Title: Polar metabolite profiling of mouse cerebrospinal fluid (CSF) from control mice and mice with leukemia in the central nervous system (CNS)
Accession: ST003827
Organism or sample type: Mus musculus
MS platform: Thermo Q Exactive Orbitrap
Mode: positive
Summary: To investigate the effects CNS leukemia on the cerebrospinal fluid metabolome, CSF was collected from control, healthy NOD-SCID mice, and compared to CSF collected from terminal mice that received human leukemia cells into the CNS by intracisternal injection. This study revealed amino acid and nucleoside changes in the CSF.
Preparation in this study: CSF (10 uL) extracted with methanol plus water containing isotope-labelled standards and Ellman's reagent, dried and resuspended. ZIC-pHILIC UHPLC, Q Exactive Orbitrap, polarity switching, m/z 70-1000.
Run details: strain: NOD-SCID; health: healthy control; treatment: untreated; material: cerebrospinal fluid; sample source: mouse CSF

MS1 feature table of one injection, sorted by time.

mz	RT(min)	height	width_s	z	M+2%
283.049	8.89	6.3e5	10	-	-
429.171	8.89	5.5e5	8	-	-
226.081	8.89	4.2e5	13	-	-
386.145	8.92	1.4e6	29	-	-
100.039	8.92	7.2e5	17	-	-
193.082	8.92	5.3e5	16	-	-
314.107	8.92	4.0e5	11	-	-
139.086	8.94	1.2e6	57	-	-
328.103	8.94	6.7e5	16	-	-
434.128	8.94	3.2e5	13	-	-
345.055	8.97	1.8e6	13	-	-
377.070	8.97	1.6e6	38	-	-
118.050	8.97	1.3e6	22	-	-
393.102	8.97	1.1e6	17	-	-
387.091	8.97	1.0e6	11	-	-
151.050	8.97	6.3e5	10	-	-
289.054	8.97	5.4e5	16	-	-
372.092	8.97	5.0e5	24	-	-
405.101	8.97	4.9e5	11	-	-
210.076	8.97	4.7e5	51	-	-
307.113	8.97	3.4e5	13	-	-
197.055	9.00	2.7e6	16	-	-
430.108	9.00	2.5e6	11	1	29
264.071	9.00	1.8e6	11	-	-
362.107	9.00	1.5e6	16	-	-
145.049	9.00	9.3e5	38	-	-
347.058	9.00	8.6e5	29	-	-
192.065	9.00	8.4e5	43	-	-
403.084	9.00	8.1e5	16	-	-
131.082	9.00	7.1e5	21	-	-
274.055	9.00	5.5e5	17	-	-
388.086	9.00	4.5e5	14	-	-
373.123	9.00	4.3e5	8	-	-
109.076	9.00	4.2e5	75	-	-
140.070	9.00	3.8e5	19	-	-
149.044	9.00	3.6e5	10	-	-
424.144	9.00	3.3e5	13	-	-
358.114	9.02	2.6e6	11	-	-
261.057	9.02	1.9e6	11	-	-
363.070	9.02	1.0e6	8	-	-
365.118	9.02	9.3e5	24	-	-
538.058	9.02	9.2e5	17	-	-
189.037	9.02	9.1e5	10	-	-
186.087	9.02	8.8e5	13	-	-
345.092	9.02	7.8e5	13	-	-
403.097	9.02	7.7e5	79	-	-
292.113	9.02	6.6e5	40	-	-
193.090	9.02	5.2e5	6	-	-
316.113	9.02	4.4e5	13	-	-
234.060	9.02	3.8e5	19	-	-
242.065	9.05	2.5e6	17	-	-
166.071	9.05	2.5e6	11	-	-
322.112	9.05	2.3e6	82	-	-
372.130	9.05	1.9e6	14	-	-
350.107	9.05	1.6e6	36	-	-
377.085	9.05	1.6e6	11	-	-
229.129	9.05	1.5e6	11	-	-
205.082	9.05	1.3e6	17	-	-
286.053	9.05	8.9e5	10	-	-
319.063	9.05	8.1e5	14	-	-
315.069	9.05	7.2e5	22	-	-
188.103	9.05	6.5e5	10	-	-
303.081	9.05	6.1e5	35	-	-
119.045	9.05	6.0e5	8	-	-
357.118	9.05	5.9e5	10	-	-
323.107	9.05	5.8e5	40	-	-
136.060	9.05	5.7e5	6	-	-
371.133	9.05	5.6e5	13	-	-
282.081	9.05	5.3e5	21	-	-
276.090	9.05	5.2e5	6	-	-
373.074	9.05	5.1e5	30	-	-
211.071	9.05	5.1e5	16	-	-
361.123	9.05	4.3e5	19	-	-
200.055	9.07	1.5e6	13	-	-
265.085	9.07	1.3e6	10	-	-
309.128	9.07	1.1e6	19	-	-
378.102	9.07	1.1e6	41	-	-
124.039	9.07	7.5e5	73	-	-
390.102	9.07	7.3e5	14	-	-
293.086	9.07	7.0e5	24	-	-
226.092	9.07	6.6e5	8	-	-
376.087	9.07	5.7e5	14	-	-
433.094	9.07	5.2e5	19	-	-
284.097	9.07	5.0e5	8	-	-
340.123	9.07	5.0e5	13	-	-
259.128	9.07	5.0e5	8	-	-
458.149	9.07	4.9e5	19	-	-
303.118	9.07	4.5e5	13	-	-
136.087	9.07	2.8e5	10	-	-
255.097	9.10	1.3e6	27	-	-
247.128	9.10	1.2e6	10	-	-
107.060	9.10	1.2e6	43	-	-
391.101	9.10	9.1e5	14	-	-
367.149	9.10	7.8e5	16	-	-
410.128	9.10	7.2e5	16	-	-
419.081	9.10	7.0e5	16	-	-
312.128	9.10	6.0e5	10	-	-
323.094	9.10	4.8e5	19	-	-
269.112	9.10	4.2e5	54	-	-
258.097	9.10	3.6e5	11	-	-
